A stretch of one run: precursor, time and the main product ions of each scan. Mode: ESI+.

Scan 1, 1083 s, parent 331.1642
#Peak m/z;int
69.072;52
98.984;999
141.074;298
144.104;226
171.103;82
186.085;428
214.110;184
214.125;92
295.034;216
313.017;444
313.037;222

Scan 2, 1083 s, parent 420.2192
#Peak m/z;int
143.081;120
147.087;101
149.021;122
163.121;43
173.125;44
259.137;36
261.125;81
299.199;999

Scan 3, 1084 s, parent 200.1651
#Peak m/z;int
55.061;116
55.938;352
56.945;59
56.951;177
70.069;131
71.929;797
72.084;67
72.938;999
84.044;72
84.081;755
89.938;149
89.946;74
96.962;309
100.960;79
117.933;340
122.950;391
126.083;88
126.094;264
128.111;177
154.079;292
157.085;295
182.115;899

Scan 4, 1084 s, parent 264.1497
#Peak m/z;int
81.046;32
153.057;26
154.066;39
167.078;92
168.067;22
168.084;125
169.087;31
179.080;30
180.082;65
181.081;78
181.093;23
182.092;96
184.107;54
196.110;42
197.105;40
204.081;30
205.082;51
206.078;57
207.087;55
221.107;245
222.112;122
232.085;24
235.116;22
236.129;35
237.137;376
247.125;33
249.128;54
264.148;999

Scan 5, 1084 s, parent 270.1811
#Peak m/z;int
91.056;36
129.105;130
141.103;125
157.097;999
225.153;372
225.169;100

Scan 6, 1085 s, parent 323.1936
#Peak m/z;int
55.057;18
56.966;18
168.935;32
323.197;999

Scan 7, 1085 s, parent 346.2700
#Peak m/z;int
55.056;64
55.935;25
72.083;369
86.102;355
98.983;167
110.974;106
128.111;295
146.118;999
196.849;47
300.117;116

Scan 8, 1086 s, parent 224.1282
#Peak m/z;int
56.944;56
80.053;20
94.063;130
97.973;44
118.989;65
133.017;52
135.098;69
136.931;157
137.961;140
150.119;37
150.133;55
162.970;95
165.987;115
176.977;89
191.000;227
192.001;999
196.121;21
207.039;86
208.031;974

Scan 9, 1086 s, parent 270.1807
#Peak m/z;int
69.071;47
120.085;74
157.096;999
225.144;136
225.160;136

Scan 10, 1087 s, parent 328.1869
#Peak m/z;int
86.098;231
98.982;378
101.032;109
141.104;166
153.067;529
157.096;999
169.099;257
200.058;50
225.154;81
225.165;350
241.071;109
264.114;57
268.123;402

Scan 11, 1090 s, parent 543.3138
#Peak m/z;int
70.065;37
543.312;999

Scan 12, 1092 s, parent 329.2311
#Peak m/z;int
67.056;36
72.082;50
80.975;162
93.073;116
98.984;999
111.080;39
129.075;67
129.093;129
147.116;138
175.000;78
207.025;84

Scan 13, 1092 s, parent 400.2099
#Peak m/z;int
130.053;49
151.056;18
154.165;53
157.099;602
169.069;37
194.099;80
204.095;82
223.080;171
225.079;64
225.161;480
238.101;22
238.116;159
238.129;22
239.093;214
250.114;68
253.139;68
256.127;23
264.100;382
265.107;425
266.119;372
320.190;77
338.162;53
355.120;27
364.190;535
382.195;524
400.208;999

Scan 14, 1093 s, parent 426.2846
#Peak m/z;int
72.083;224
118.085;151
137.055;47
163.072;38
223.092;177
224.099;60
236.115;95
238.122;680
248.110;47
250.121;249
251.097;143
252.114;48
264.097;243
265.102;49
266.115;767
281.251;67
282.100;67
282.121;43
282.145;999
286.104;118
310.140;771
325.135;72
326.134;110
326.142;202
364.184;57
382.187;60
382.209;189
408.270;355

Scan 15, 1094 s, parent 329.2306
#Peak m/z;int
55.059;52
57.074;53
71.087;88
80.975;188
98.984;999
129.084;79
149.094;128
329.229;127

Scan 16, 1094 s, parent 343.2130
#Peak m/z;int
70.066;62
86.095;92
101.029;8
115.048;9
116.065;111
144.077;39
154.078;40
156.139;63
172.869;11
173.137;43
184.115;22
186.925;11
200.166;87
212.113;35
237.085;12
301.159;135
343.209;999

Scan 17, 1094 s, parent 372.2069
#Peak m/z;int
73.049;312
74.049;128
133.015;51
134.017;45
143.072;44
144.081;128
147.067;62
148.065;66
174.088;100
188.115;66
191.999;59
211.109;88
222.942;52
223.948;49
229.133;52
241.132;43
248.996;54
249.992;177
250.964;307
251.968;276
266.999;411
268.000;999
269.971;45
282.046;243
355.101;145
356.067;377
356.086;182
372.205;350

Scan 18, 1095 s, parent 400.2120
#Peak m/z;int
157.099;77
210.092;60
223.104;230
238.118;238
238.132;301
239.093;95
250.083;97
264.097;399
264.106;267
265.098;167
265.114;500
266.115;368
320.204;220
338.160;113
338.207;151
364.185;999
382.179;40
382.200;341
400.207;678

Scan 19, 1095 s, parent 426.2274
#Peak m/z;int
167.075;13
194.086;18
206.102;19
220.112;15
223.103;62
237.115;10
238.126;182
250.082;21
250.121;18
250.136;10
265.111;16
266.106;22
266.118;51
268.143;5
282.099;6
282.115;39
282.130;11
282.150;177
286.107;22
310.141;262
320.190;6
326.133;24
338.220;18
364.222;19
382.190;29
382.219;26
426.228;999

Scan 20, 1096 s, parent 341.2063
#Peak m/z;int
82.061;26
83.044;26
83.079;39
84.043;64
86.094;47
86.104;23
91.053;25
126.091;424
129.077;24
152.065;113
154.085;999
165.059;27
165.071;65
167.096;28
168.053;37
181.056;74
182.073;30
196.134;77
210.997;80
228.089;137
229.051;65
247.060;103
258.876;23
267.169;543
281.859;72
295.149;57
305.067;50
323.103;26

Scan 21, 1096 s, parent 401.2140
#Peak m/z;int
119.087;37
152.066;169
226.911;206
266.117;334
267.131;112
341.097;63
365.199;999
401.210;209

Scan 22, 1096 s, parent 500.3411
#Peak m/z;int
57.036;265
57.039;129
72.083;146
99.078;875
133.086;999
327.189;946
367.224;821
483.313;565
500.345;383

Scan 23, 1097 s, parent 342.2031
#Peak m/z;int
84.045;107
86.098;505
87.048;145
115.053;729
154.091;48
155.092;194
183.114;999

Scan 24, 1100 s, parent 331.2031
#Peak m/z;int
77.043;40
80.978;332
98.983;908
117.086;150
128.896;209
130.065;210
139.008;109
139.053;109
143.077;171
164.895;118
186.092;377
195.053;193
230.880;280
267.032;301
268.124;921
286.149;363
313.030;999
331.208;566

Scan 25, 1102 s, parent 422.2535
#Peak m/z;int
145.065;33
159.079;68
187.075;40
203.068;61
205.086;30
215.069;41
231.093;23
247.094;44
259.091;30
277.105;108
287.165;34
331.189;143
349.202;21
377.196;999

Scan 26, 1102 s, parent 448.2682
#Peak m/z;int
72.081;137
136.061;25
331.186;78
377.176;209
377.198;999

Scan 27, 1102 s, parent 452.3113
#Peak m/z;int
83.063;13
95.058;21
110.070;103
149.100;9
156.076;27
406.302;263
408.349;29
452.306;999

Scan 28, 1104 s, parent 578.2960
#Peak m/z;int
72.082;56
127.088;23
136.073;23
144.080;327
154.067;35
170.059;16
171.091;328
171.150;40
182.062;83
182.079;40
199.088;38
199.147;42
245.131;12
253.125;15
254.148;31
270.158;223
281.147;199
298.156;451
344.198;14
372.192;52
380.220;54
390.196;39
397.223;226
415.239;12
560.273;17
560.303;18
561.275;22
578.293;999

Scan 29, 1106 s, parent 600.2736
#Peak m/z;int
86.098;37
437.228;124
457.221;442
554.171;139
600.271;999

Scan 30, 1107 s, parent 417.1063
#Peak m/z;int
176.055;111
295.081;192
296.065;48
313.090;198
385.069;165
385.088;219
399.096;307
417.103;999

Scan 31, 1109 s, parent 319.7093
#Peak m/z;int
57.061;179
72.082;999
85.063;146
110.071;870
112.086;167
128.065;89
143.082;283
156.072;296
171.081;103

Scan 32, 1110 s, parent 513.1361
#Peak m/z;int
149.024;40
193.049;352
237.068;25
237.084;101
513.138;999

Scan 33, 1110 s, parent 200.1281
#Peak m/z;int
55.936;824
56.947;43
56.967;128
70.072;189
71.930;144
72.940;651
84.080;104
84.088;155
96.957;250
114.982;121
122.950;282
126.094;698
154.081;280
160.988;72
182.109;305
182.126;229
200.132;999

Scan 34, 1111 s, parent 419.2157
#Peak m/z;int
71.088;43
85.102;178
121.060;85
149.023;392
173.070;101
213.092;150
231.112;98
257.119;82
258.135;268
271.131;296
285.160;173
289.196;44
314.187;91
331.204;397
419.222;999

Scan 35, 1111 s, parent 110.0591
#Peak m/z;int
53.046;42
55.939;999
56.969;263
81.940;604
97.932;230

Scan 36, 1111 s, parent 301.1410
#Peak m/z;int
72.091;89
86.097;162
128.109;158
185.111;190
213.069;51
245.084;219
301.141;999

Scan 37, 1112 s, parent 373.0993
#Peak m/z;int
73.050;307
74.050;50
75.043;51
84.964;36
178.966;104
194.979;109
207.003;84
248.982;31
250.957;92
250.983;400
252.960;756
265.002;95
266.990;64
267.002;302
267.022;159
268.005;414
268.996;999
269.018;96
270.977;96
283.052;131
355.062;146
357.058;55
357.083;257

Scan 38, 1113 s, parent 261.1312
#Peak m/z;int
84.961;56
91.056;193
105.069;62
106.076;42
115.049;43
117.071;131
127.894;91
128.065;137
129.065;366
131.081;46
143.084;229
144.090;520
145.098;73
146.105;220
157.086;51
170.089;53
171.106;185
172.084;265
172.114;132
186.129;83
187.124;659
187.134;152
214.127;207
215.124;999
217.065;119
243.114;31
261.131;196

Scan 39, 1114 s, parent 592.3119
#Peak m/z;int
72.082;70
130.063;24
136.074;29
143.070;25
156.083;92
158.095;310
159.092;29
167.078;35
168.080;154
170.056;26
182.077;29
185.108;273
196.075;125
199.143;41
213.101;64
239.151;25
254.151;51
281.149;108
284.176;336
295.145;55
312.170;526
372.191;121
380.214;30
390.195;24
411.237;288
418.192;27
575.301;40
592.308;999

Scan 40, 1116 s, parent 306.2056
#Peak m/z;int
98.973;39
133.087;409
171.099;206
172.081;207
187.138;108
214.115;173
215.118;58
215.130;58
262.186;287
263.091;128
306.202;999

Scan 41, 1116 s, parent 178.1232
#Peak m/z;int
56.966;224
72.938;42
73.939;43
91.056;307
93.057;143
118.921;999

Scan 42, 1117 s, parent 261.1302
#Peak m/z;int
56.963;44
71.085;99
91.057;223
127.879;132
127.889;396
128.061;132
128.893;265
129.067;465
134.972;407
144.092;351
171.097;153
172.095;307
172.110;153
187.132;999
201.888;83
214.124;513
215.119;471
215.129;728
217.084;258
224.914;263
261.127;472

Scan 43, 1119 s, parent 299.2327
#Peak m/z;int
55.055;25
70.065;138
73.049;57
95.083;32
156.887;124
186.149;496
192.994;368
207.017;95
209.025;143
250.988;943
253.086;53
267.011;108
283.055;999

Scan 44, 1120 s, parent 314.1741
#Peak m/z;int
95.084;66
143.073;243
184.108;736
210.129;246
213.111;99
226.107;306
226.128;713
248.991;214
268.170;999
296.159;525

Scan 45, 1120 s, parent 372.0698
#Peak m/z;int
73.049;349
74.051;41
111.044;95
133.017;83
179.961;65
207.987;69
208.033;70
222.922;36
222.934;36
223.937;171
249.999;248
250.966;305
251.972;401
266.007;39
266.026;79
267.003;482
267.997;999
268.977;40
281.036;40
281.048;61
282.051;324
286.012;102
355.057;68
355.102;91
356.052;57
356.077;272

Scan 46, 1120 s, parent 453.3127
#Peak m/z;int
83.060;45
110.072;311
156.078;309
260.121;239
453.311;999

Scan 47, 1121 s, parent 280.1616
#Peak m/z;int
65.043;89
93.032;73
94.036;53
121.029;121
122.035;53
126.971;62
136.899;48
149.022;999
150.026;986
184.035;75
201.042;273
202.052;176

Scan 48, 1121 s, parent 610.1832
#Peak m/z;int
73.048;72
147.065;126
221.081;232
250.954;60
265.021;46
266.996;585
281.052;269
355.068;999
384.934;37
400.985;378
489.070;83

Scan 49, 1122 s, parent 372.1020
#Peak m/z;int
73.047;404
74.049;107
83.049;48
101.058;105
133.016;60
134.013;45
150.041;64
153.068;65
178.966;70
179.960;53
191.005;135
193.980;109
207.027;56
222.934;146
223.935;88
249.988;248
250.003;62
250.970;83
251.964;414
265.013;42
266.017;192
266.983;43
267.002;223
268.000;999
282.048;252
286.016;88
356.064;735
356.096;49

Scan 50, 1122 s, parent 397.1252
#Peak m/z;int
129.050;308
277.067;999
278.859;259
351.231;218

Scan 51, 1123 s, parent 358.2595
#Peak m/z;int
87.040;293
142.123;999
167.075;135
198.096;147
200.101;444
201.889;595
259.178;337
341.089;871

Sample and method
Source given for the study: vinegar
Mass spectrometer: Agilent 5977B,  TripleTOF5600
Material: commercial vinegar
Data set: Comprehensive Metabolomic Comparison of Five Cereal Vinegars Using Non-Targeted and Chemical Isotope Labeling LC-MS Analysis
Accession: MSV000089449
